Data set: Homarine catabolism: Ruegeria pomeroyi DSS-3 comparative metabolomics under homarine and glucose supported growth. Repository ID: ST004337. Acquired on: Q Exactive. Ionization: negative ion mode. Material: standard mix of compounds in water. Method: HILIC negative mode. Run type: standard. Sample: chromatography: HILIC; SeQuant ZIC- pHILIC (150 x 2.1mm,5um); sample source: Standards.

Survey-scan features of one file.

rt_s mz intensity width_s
1015 144.974 3.8e4 9
1016 61.017 2.0e5 9
1016 72.008 5.9e4 82
1016 120.019 3.8e4 16
1017 94.029 5.5e4 33
1018 68.994 3.9e4 8
1020 101.023 2.9e5 102
1020 101.060 1.2e5 323
1021 213.074 1.2e5 10
1022 121.051 2.3e5 31
1022 164.082 5.0e4 25
1023 136.051 3.0e5 10
1023 122.035 2.8e5 31
1023 118.040 2.4e5 26
1023 133.051 1.8e5 32
1023 157.051 1.7e5 31
1023 120.019 6.0e4 32
1023 135.055 5.9e4 73
1023 184.062 5.4e4 35
1023 210.078 5.1e4 26
1023 161.082 4.8e4 8
1023 191.057 4.7e4 16
1023 191.093 4.1e4 30
1023 160.062 3.7e4 7
1025 96.959 3.9e5 22
1025 61.017 2.3e5 11
1025 61.026 5.6e4 23
1026 112.014 3.8e4 31
1027 284.267 6.3e4 9
1027 61.003 6.0e4 11
1028 280.905 5.3e4 69
1030 142.962 3.8e4 17
1033 222.915 5.1e4 66
1034 201.077 5.6e4 32
1034 178.061 5.1e4 8
1034 228.089 4.5e4 7
1036 191.057 4.8e4 37
1036 174.067 4.3e4 7
1036 183.067 4.3e4 12
1036 151.062 4.1e4 5
1036 191.093 3.7e4 10
1038 216.089 4.8e4 40
1038 61.006 4.2e4 6
1041 61.016 2.7e5 9
1042 81.045 4.2e5 6
1042 179.057 4.5e4 10
1042 129.054 4.3e4 33
1042 194.939 3.7e4 6
1045 61.017 3.9e5 4
1045 161.082 5.5e4 28
1045 68.994 4.0e4 16
1045 112.014 3.9e4 44
1046 82.960 3.7e4 19
1048 78.966 3.7e4 20
1048 82.048 3.7e4 11
1051 144.974 4.3e4 37
1051 107.037 4.2e4 18
1052 96.959 3.8e5 10
1053 185.082 3.7e4 11
1055 61.027 3.7e4 7
1057 61.017 3.5e5 5
1057 187.144 7.5e4 21
1059 66.008 2.8e5 7
1059 108.019 1.7e5 4
1059 93.008 1.3e5 4
1059 128.071 1.1e5 22
1059 249.145 1.0e5 21
1059 94.003 8.9e4 12
1059 116.024 8.1e4 5
1059 69.008 7.6e4 41
1059 135.030 6.5e4 15
1059 108.038 5.5e4 39
1059 160.062 5.5e4 12
1059 178.061 5.0e4 32
1059 191.093 4.9e4 35
1060 112.984 2.4e5 163
1060 61.002 7.0e4 4
1061 61.017 2.9e5 8
1062 82.029 3.8e5 33
1065 61.037 3.9e4 12
1065 284.268 3.8e4 46
1066 214.081 1.1e5 16
1067 76.987 9.5e4 13
1067 165.077 6.7e4 19
1067 85.039 4.5e4 5
1067 137.046 4.3e4 6
1069 61.017 1.7e5 6
1069 89.013 3.8e4 13
1073 89.023 5.5e4 56
1073 61.004 4.7e4 10
1074 214.933 5.0e4 20
1074 148.112 4.0e4 9
1074 77.968 4.0e4 34
1076 280.905 3.8e4 36
1077 133.051 1.6e5 52
1077 160.051 7.4e4 15
1077 201.077 5.1e4 19
1077 89.013 5.0e4 7
1077 225.089 4.0e4 14
1078 228.070 4.1e4 47
1080 101.023 2.6e5 38
1080 61.017 1.7e5 8
1080 144.974 5.9e4 27
1080 61.026 5.2e4 17
1082 71.013 4.4e4 15
1087 184.062 6.0e4 13
1088 158.015 4.2e4 15
1089 81.045 4.2e5 15
1089 119.060 5.0e4 23
1090 92.024 3.4e5 19
1090 122.035 3.4e5 19
1090 110.035 2.4e5 4
1090 133.051 1.9e5 10
1090 186.078 1.2e5 5
1090 120.019 6.1e4 9
1090 199.170 5.2e4 26
1090 210.078 4.9e4 7
1090 154.061 4.9e4 9
1090 146.054 3.8e4 6
1091 115.005 4.3e4 63
1091 152.034 4.2e4 64
1092 108.055 7.1e4 53
1092 226.834 4.3e4 36
1093 214.080 9.4e4 29
1093 238.948 4.8e4 65
1093 61.009 3.8e4 17
1093 129.055 3.7e4 28
1094 76.969 4.1e5 312
1094 61.026 4.1e4 23
1096 185.082 4.7e4 10
1096 214.933 4.2e4 9
1097 88.003 1.2e5 81
1097 160.062 5.8e4 10
1097 61.004 5.3e4 44
1097 179.057 4.9e4 14
1097 135.030 4.2e4 17
1097 188.954 4.2e4 93
1097 92.032 3.9e4 19
1098 131.035 2.7e5 31
1098 130.040 2.4e5 59
1098 161.082 5.3e4 46
1098 228.089 4.6e4 19
1098 191.093 4.5e4 38
1098 162.078 4.5e4 28
1098 210.078 4.4e4 37
1098 174.078 4.2e4 7
1098 84.027 4.2e4 21
1098 203.093 4.2e4 7
1098 204.089 4.0e4 10
1099 61.017 2.7e5 5
1099 156.939 3.8e4 35
1101 65.013 3.6e5 9
1102 133.051 1.9e5 54
1102 66.008 1.6e5 5
1102 134.071 8.8e4 9
1102 188.057 5.3e4 11
1102 135.066 3.9e4 17
1103 90.008 1.1e5 15
1103 214.080 1.0e5 21
1103 191.057 5.4e4 25
1103 178.061 5.4e4 14
1103 184.062 4.6e4 34
1103 119.060 4.6e4 28
1103 225.089 4.1e4 7
1103 180.077 4.0e4 10
1105 103.039 4.3e4 51
1106 200.094 4.0e4 21
1106 158.046 3.9e4 19
1106 61.037 3.8e4 14
1107 92.024 4.3e5 39
1107 82.029 4.1e5 27
1107 136.051 3.8e5 21
1107 66.008 2.6e5 4
1107 82.040 2.0e5 67
1107 175.062 1.8e5 30
1107 177.077 1.4e5 10
1107 119.024 1.1e5 19
1107 67.029 7.1e4 39
1107 84.019 6.5e4 22
1107 76.003 5.6e4 12
1107 89.013 4.8e4 36
1107 151.050 4.6e4 6
1107 115.014 4.1e4 4
1108 118.040 2.1e5 68
1112 107.037 4.6e4 52
1113 146.071 8.6e4 49
1113 108.038 4.4e4 22
1113 226.830 3.8e4 5
1113 276.932 3.7e4 5
1115 61.017 2.0e5 13
1115 68.994 4.6e4 35
1115 226.833 4.0e4 24
1116 112.014 4.3e4 68
1116 61.027 3.9e4 17
1117 100.984 1.5e5 58
1118 76.990 1.3e5 204
1119 166.956 4.6e4 37
1122 158.035 5.0e4 16
1122 185.082 5.0e4 20
1122 92.032 3.7e4 8
1124 61.016 2.1e5 5
1124 222.914 4.0e4 10
1125 230.104 3.9e4 9
1125 126.030 3.9e4 46
1127 235.121 3.8e4 25
1129 112.984 2.5e5 55
1129 61.001 1.9e5 11
1129 193.072 5.2e4 47
1129 162.959 4.6e4 34
1130 96.976 1.9e5 171
1130 61.009 6.4e4 19
1130 84.989 5.6e4 46
1131 61.017 3.1e5 6
1131 122.966 5.1e4 83
1132 151.062 3.8e4 26
1133 61.017 2.8e5 8
1134 210.059 9.0e4 22
1134 156.996 5.7e4 72
1134 85.039 5.4e4 18
1134 226.829 4.4e4 15
1135 61.115 1.2e5 23
1135 198.954 8.5e4 38
1136 61.026 5.9e4 20
1136 76.003 5.2e4 11
1136 158.046 4.6e4 8
1136 228.069 4.4e4 30
1136 298.913 4.2e4 12
1137 248.973 4.6e4 33
1138 214.080 9.8e4 40
1138 118.941 3.8e4 22
1139 127.050 8.5e4 9
1139 76.987 7.7e4 9
1139 115.014 5.7e4 8
1139 280.905 5.1e4 32
1139 154.061 5.1e4 23
1139 100.003 5.1e4 10
1139 238.948 4.1e4 9
1140 61.001 2.7e5 75
1140 188.954 4.2e4 16
1140 129.055 4.0e4 27
1146 161.082 4.7e4 16
1146 147.030 3.9e4 7
1147 135.067 4.1e4 12
1148 91.029 4.0e5 11
1148 104.024 3.9e4 21
1148 100.945 3.8e4 53
1148 160.062 3.8e4 10
1149 183.067 4.3e4 8
1150 61.037 4.2e4 10
1153 232.924 4.3e4 17
1153 103.039 4.6e4 26
1153 129.055 3.9e4 21
1155 214.081 1.2e5 60
1155 280.905 4.6e4 9
1158 81.045 4.5e5 5
1158 80.964 3.9e5 10
1158 228.089 5.4e4 6
1158 151.062 5.0e4 11
1158 119.060 4.6e4 16
1158 158.046 4.3e4 14
1159 179.057 6.5e4 9
1159 210.078 4.9e4 23
1159 205.072 4.7e4 19
1159 211.912 3.9e4 9
1160 225.089 3.8e4 36
1161 81.045 4.6e5 8
1161 246.930 5.2e4 32
1162 61.016 4.0e5 7
1162 121.051 2.6e5 26
1162 125.034 1.7e5 34
1162 151.050 4.6e4 24
1162 68.994 4.5e4 20
1162 176.057 4.5e4 7
1162 115.014 4.1e4 30
1163 84.989 4.7e4 35
1164 284.268 4.1e4 36
1165 226.825 4.1e4 30
1166 213.074 1.3e5 16
1166 85.039 4.5e4 43
1166 61.026 4.1e4 26
1166 298.913 3.7e4 22
1169 61.036 1.0e5 9
1169 107.037 4.5e4 10
1169 76.003 4.0e4 10
1169 71.013 3.8e4 10
1170 146.054 4.3e4 5
1170 188.057 4.0e4 5
1170 132.019 3.7e4 21
1171 78.958 4.0e4 17
1172 81.045 4.5e5 6
1173 258.921 7.4e4 119
1173 188.954 4.2e4 19
1174 104.024 4.7e4 27
1174 68.994 3.8e4 11
1175 61.037 4.2e4 22
1175 228.070 3.9e4 8
1175 222.915 3.8e4 12
1177 61.017 3.2e5 6
1178 162.959 4.4e4 9
1179 172.969 3.8e4 11
1181 117.091 4.5e4 21
1182 122.035 3.3e5 27
1182 121.051 2.4e5 11
1182 95.024 2.0e5 64
1182 175.062 1.6e5 25
1182 90.009 1.4e5 9
1182 137.035 1.3e5 33
1182 173.046 8.4e4 11
1182 184.062 6.9e4 5
1182 201.078 5.9e4 35
1182 193.072 5.8e4 15
1182 151.061 4.6e4 19
1182 135.067 4.3e4 9
1182 205.073 4.0e4 12
1183 115.006 3.9e4 13
1183 154.061 3.9e4 43
1184 203.093 4.7e4 48
1185 61.017 2.5e5 14
1185 124.050 2.4e5 64
1185 94.003 6.6e4 15
1185 76.003 5.0e4 9
1185 177.041 4.1e4 12
1185 191.093 4.0e4 9
1187 174.066 4.3e4 26
1189 214.080 1.0e5 52
1189 118.008 4.8e4 13
1189 112.014 4.1e4 15
1190 96.959 2.3e5 10
1190 61.008 5.5e4 32
1190 61.027 5.1e4 8
1190 162.959 3.8e4 8
1191 61.017 1.5e5 5
1191 61.115 1.1e5 7
1192 68.994 4.3e4 16
1192 82.960 4.0e4 16
1194 61.017 3.5e5 10
1194 144.974 4.0e4 24
1195 214.081 1.1e5 10
1195 205.072 3.9e4 7
1195 185.082 4.2e4 30
1196 225.089 4.3e4 71
1199 61.016 1.3e5 10
1199 61.002 6.7e4 14
1199 61.026 5.4e4 27
1199 151.062 4.3e4 20
1200 89.023 6.2e4 126
1200 61.009 4.3e4 10
1202 61.004 5.3e4 21
1205 61.017 1.5e5 6
1205 188.057 4.7e4 10
1205 161.082 4.7e4 52
1205 132.019 3.9e4 14
1205 149.054 3.8e4 9
1206 118.008 5.7e4 13
1206 158.046 4.9e4 10
1206 199.062 4.2e4 8
1208 80.964 4.4e5 7
1208 61.009 5.2e4 26
1209 135.019 4.0e4 15
1209 142.040 3.8e4 12
1211 94.992 2.6e5 95
1212 284.268 3.8e4 11
1213 115.050 4.8e4 15
1213 72.992 4.3e4 22
1214 61.017 2.7e5 4
1215 84.989 3.8e4 7
1215 82.960 3.7e4 7
1215 214.081 1.0e5 9
1215 256.946 4.0e4 5
1216 61.017 3.2e5 10
1216 61.008 6.7e4 5
1217 73.016 3.9e4 24
1218 155.045 4.5e4 18
1220 61.017 2.3e5 12
1221 61.115 1.2e5 17
1221 237.124 4.6e4 88
1221 61.036 4.4e4 7
1222 93.033 1.1e5 7
1222 61.026 5.0e4 24
1224 174.066 6.5e4 36
1224 156.056 5.3e4 7
1224 203.093 5.2e4 49
1224 188.057 5.2e4 43
1224 228.089 5.0e4 22
1224 174.078 4.8e4 11
1224 61.027 3.9e4 16
1226 131.035 3.2e5 54
1226 94.003 5.8e4 32
1226 184.062 4.4e4 17
1226 158.035 4.2e4 8
1227 150.066 2.5e5 49
1227 95.024 2.5e5 53
1227 113.034 8.9e4 28
1227 179.057 6.1e4 15
1227 137.046 5.3e4 11
1227 88.039 4.2e4 10
1227 115.014 4.2e4 4
1228 183.067 5.4e4 45
1228 176.046 4.4e4 12
1228 228.070 4.1e4 5
